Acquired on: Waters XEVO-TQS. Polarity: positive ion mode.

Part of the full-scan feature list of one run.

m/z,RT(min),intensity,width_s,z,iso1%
326.498,0.32,1.4e7,19,-,-
401.907,0.53,1.1e7,13,-,-
267.794,0.84,2.0e7,70,-,-
834.290,0.84,1.8e7,32,-,-
267.858,0.90,2.0e7,85,-,-
267.730,0.90,1.8e7,19,-,-
834.418,0.90,1.7e7,38,-,-
145.067,0.95,2.1e7,73,-,-
612.121,0.95,2.1e7,79,-,-
611.929,0.95,2.1e7,82,-,-
542.350,0.95,2.1e7,85,-,-
144.811,0.95,2.0e7,73,-,-
611.993,0.95,2.0e7,79,-,-
145.195,0.95,2.0e7,60,-,-
536.077,0.95,2.0e7,85,-,-
144.939,0.95,2.0e7,73,-,-
611.801,0.95,2.0e7,82,-,-
612.057,0.95,2.0e7,82,-,-
542.158,0.95,2.0e7,85,-,-
144.747,0.95,1.9e7,57,-,-
144.683,0.95,1.9e7,41,-,-
535.885,0.95,1.9e7,82,-,-
611.353,0.95,1.9e7,79,-,-
611.289,0.95,1.8e7,63,-,-
611.417,0.95,1.8e7,82,-,-
612.249,0.95,1.7e7,70,-,-
542.030,0.95,1.7e7,85,-,-
536.013,0.95,1.7e7,82,-,-
611.673,0.95,1.7e7,82,-,-
611.609,0.95,1.7e7,82,-,-
535.757,0.95,1.7e7,82,-,-
761.131,0.95,1.7e7,35,-,-
144.619,0.95,1.7e7,28,-,-
686.819,0.95,1.6e7,128,-,-
535.629,0.95,1.6e7,85,-,-
536.205,0.95,1.6e7,85,-,-
760.619,0.95,1.6e7,38,-,-
686.627,0.95,1.5e7,35,-,-
612.313,0.95,1.3e7,47,-,-
267.986,1.00,2.1e7,85,-,-
542.222,1.00,2.1e7,85,-,-
460.480,1.00,2.0e7,79,-,-
542.286,1.00,1.9e7,89,-,-
460.287,1.00,1.8e7,73,-,-
460.543,1.00,1.7e7,178,-,-
535.821,1.00,1.6e7,73,-,-
535.949,1.00,1.5e7,85,-,-
687.139,1.00,1.5e7,41,-,-
542.414,1.11,2.0e7,79,-,-
570.323,1.11,1.7e7,73,-,-
402.035,1.11,1.5e7,172,-,-
611.481,1.21,1.6e7,70,-,-
387.760,1.21,1.5e7,178,-,-
362.794,1.21,1.5e7,76,-,-
402.548,1.21,1.4e7,51,-,-
459.967,1.27,2.0e7,76,-,-
611.225,1.27,1.9e7,82,-,-
570.259,1.27,1.7e7,197,-,-
326.049,1.27,1.3e7,112,-,-
239.882,1.32,2.0e7,213,-,-
570.195,1.32,1.6e7,210,-,-
402.355,1.32,1.5e7,76,-,-
140.265,1.32,1.3e7,22,-,-
571.219,1.32,1.2e7,28,-,-
326.305,1.37,1.6e7,207,-,-
326.113,1.37,1.3e7,89,-,-
388.720,1.37,1.3e7,70,-,-
139.625,1.37,1.3e7,22,-,-
139.817,1.42,1.8e7,60,-,-
570.451,1.42,1.7e7,79,-,-
326.369,1.42,1.6e7,207,-,-
535.565,1.42,1.6e7,25,-,-
139.689,1.42,1.6e7,60,-,-
326.561,1.42,1.5e7,85,-,-
139.753,1.42,1.4e7,63,-,-
349.095,1.42,1.4e7,57,-,-
326.626,1.42,1.3e7,16,-,-
325.985,1.42,1.3e7,54,-,-
570.387,1.48,1.7e7,79,-,-
140.201,1.48,1.5e7,51,-,-
570.643,1.48,1.4e7,73,-,-
570.003,1.48,1.4e7,73,-,-
460.159,1.53,1.8e7,76,-,-
388.656,1.53,1.8e7,76,-,-
542.478,1.53,1.6e7,85,-,-
401.907,1.53,1.2e7,22,-,-
240.522,1.58,1.9e7,213,-,-
488.261,1.58,1.1e7,35,-,-
487.813,1.63,2.1e7,85,-,-
570.131,1.63,1.6e7,210,-,-
268.434,1.63,1.5e7,73,-,-
349.031,1.63,1.3e7,54,-,-
536.269,1.63,1.2e7,35,-,-
542.094,1.69,1.6e7,89,-,-
570.067,1.69,1.5e7,73,-,-
460.095,1.74,1.8e7,76,-,-
305.692,1.74,1.4e7,191,-,-
349.351,1.74,1.1e7,25,-,-
326.433,1.79,1.6e7,92,-,-
326.626,1.79,1.3e7,80,-,-
570.771,1.79,1.2e7,47,-,-
268.498,1.85,1.5e7,115,-,-
457.663,1.85,1.2e7,22,-,-
268.242,1.90,2.0e7,82,-,-
535.565,1.90,1.1e7,16,-,-
176.950,1.95,1.2e7,16,-,-
348.903,2.00,1.3e7,35,-,-
239.754,2.00,1.2e7,38,-,-
240.586,2.06,1.3e7,80,-,-
761.195,2.16,2.1e7,90,-,-
761.451,2.16,1.4e7,45,-,-
762.027,2.16,1.4e7,38,-,-
687.203,2.16,1.2e7,38,-,-
757.291,2.42,1.6e7,38,-,-
761.387,2.42,1.5e7,90,-,-
834.674,2.48,1.8e7,77,-,-
834.738,2.48,1.7e7,77,-,-
834.610,2.48,1.6e7,52,-,-
761.323,2.48,1.6e7,90,-,-
835.250,2.48,1.5e7,42,-,-
835.058,2.48,1.5e7,58,-,-
835.122,2.48,1.5e7,80,-,-
835.186,2.48,1.4e7,36,-,-
835.378,2.48,1.3e7,22,-,-
761.643,2.48,1.2e7,22,-,-
761.771,2.48,1.2e7,38,-,-
761.515,2.48,1.2e7,38,-,-
761.579,2.48,1.2e7,32,-,-
835.314,2.48,1.1e7,35,-,-
570.387,2.53,1.5e7,118,-,-
460.159,2.53,1.4e7,118,-,-
687.139,2.58,1.6e7,55,-,-
762.091,2.58,1.4e7,32,-,-
487.941,2.58,1.3e7,42,-,-
542.606,2.58,1.3e7,45,-,-
541.902,2.58,1.1e7,36,-,-
334.820,2.58,1.1e7,64,-,-
687.331,2.58,1.1e7,42,-,-
349.031,2.64,1.2e7,90,-,-
488.005,2.64,1.0e7,22,-,-
359.594,2.69,1.6e7,124,-,-
460.287,2.69,1.4e7,93,-,-
349.159,2.69,1.3e7,86,-,-
570.067,2.69,1.1e7,42,-,-
415.158,2.74,1.0e7,20,-,-
326.433,2.81,1.2e7,30,-,-
570.643,2.81,1.2e7,58,-,-
349.223,2.81,1.1e7,39,-,-
415.222,2.81,1.0e7,30,-,-
349.095,2.86,1.4e7,42,-,-
268.946,2.86,1.4e7,22,-,-
460.095,2.92,1.5e7,118,-,-
415.286,2.97,9.7e6,19,-,-
145.003,3.02,1.1e7,22,-,-
488.261,3.02,1.0e7,22,-,-
145.131,3.02,1.0e7,13,-,-
542.670,3.02,1.0e7,22,-,-
269.074,3.08,1.2e7,26,-,-
180.983,3.08,1.2e7,16,-,-
140.265,3.13,1.9e7,39,-,-
139.625,3.13,1.7e7,42,-,-
268.562,3.13,1.4e7,49,-,-
268.626,3.13,1.3e7,26,-,-
778.669,3.13,1.3e7,22,-,-
181.047,3.13,1.2e7,26,-,-
402.227,3.29,1.7e7,204,-,-
401.971,3.29,1.7e7,66,-,-
402.163,3.29,1.7e7,207,-,-
402.099,3.29,1.6e7,128,-,-
402.291,3.29,1.6e7,128,-,-
402.355,3.29,1.6e7,105,-,-
835.186,3.29,1.4e7,22,-,-
401.907,3.29,1.4e7,57,-,-
687.075,3.34,2.0e7,86,-,-
611.929,3.34,2.0e7,25,-,-
686.819,3.34,2.0e7,25,-,-
834.930,3.34,1.9e7,90,-,-
686.691,3.34,1.9e7,128,-,-
686.883,3.34,1.8e7,197,-,-
834.546,3.34,1.8e7,77,-,-
834.610,3.34,1.8e7,22,-,-
687.011,3.34,1.7e7,115,-,-
535.949,3.34,1.7e7,28,-,-
834.802,3.34,1.7e7,77,-,-
834.994,3.34,1.7e7,77,-,-
834.866,3.34,1.5e7,77,-,-
687.267,3.34,1.5e7,41,-,-
761.451,3.34,1.4e7,16,-,-
570.579,3.34,1.4e7,90,-,-
687.331,3.34,1.4e7,16,-,-
687.203,3.34,1.4e7,19,-,-
612.057,3.39,2.1e7,22,-,-
611.097,3.39,2.1e7,25,-,-
611.801,3.39,2.1e7,25,-,-
686.499,3.39,2.1e7,32,-,-
611.993,3.39,2.0e7,35,-,-
686.947,3.39,2.0e7,131,-,-
611.737,3.39,2.0e7,25,-,-
611.865,3.39,2.0e7,28,-,-
686.755,3.39,2.0e7,150,-,-
